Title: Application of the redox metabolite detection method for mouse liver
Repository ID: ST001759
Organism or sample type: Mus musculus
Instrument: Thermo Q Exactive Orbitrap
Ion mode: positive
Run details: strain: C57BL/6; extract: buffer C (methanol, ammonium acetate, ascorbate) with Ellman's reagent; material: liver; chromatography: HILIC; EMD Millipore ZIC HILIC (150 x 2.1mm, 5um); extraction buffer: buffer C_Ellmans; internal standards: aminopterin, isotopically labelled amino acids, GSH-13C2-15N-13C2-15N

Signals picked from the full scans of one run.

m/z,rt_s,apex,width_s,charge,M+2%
115.054,135,5.6e5,12,-,-
165.046,135,5.6e5,16,-,-
151.031,135,3.6e5,18,-,-
116.062,135,3.4e5,15,-,-
115.964,135,3.1e5,18,-,-
163.031,136,1.0e6,16,-,-
224.098,136,5.8e5,10,-,-
370.243,136,3.1e5,7,-,-
207.057,138,3.7e7,13,1,31
125.015,138,1.6e7,16,1,30
179.062,138,8.5e6,15,1,31
533.325,138,1.8e6,13,1,-
206.073,138,1.4e6,13,-,-
189.046,138,8.3e5,16,-,-
166.042,138,6.6e5,19,-,-
516.299,138,6.6e5,12,-,-
227.078,138,3.3e5,10,-,-
128.062,138,3.0e5,18,-,-
224.083,139,2.3e8,12,1,33
400.115,139,3.9e6,10,1,30
222.068,139,2.5e6,13,1,36
225.081,139,8.7e5,12,-,-
226.069,139,5.0e5,10,-,-
226.071,139,4.9e5,10,-,-
498.288,139,4.5e5,13,-,-
208.070,139,3.8e5,16,-,-
462.267,139,3.2e5,7,-,-
481.281,139,2.9e5,9,-,-
251.094,141,9.7e5,12,1,35
413.147,141,4.9e5,7,-,-
165.010,141,4.5e5,18,-,-
787.664,141,4.1e5,58,-,-
253.100,142,1.6e6,9,-,-
251.085,144,7.2e5,10,-,-
230.139,145,3.0e5,7,-,-
416.110,147,8.1e6,6,1,31
235.099,147,2.1e6,10,1,35
430.126,147,1.9e6,6,1,26
223.052,147,1.1e6,21,1,36
619.163,147,1.0e6,13,1,-
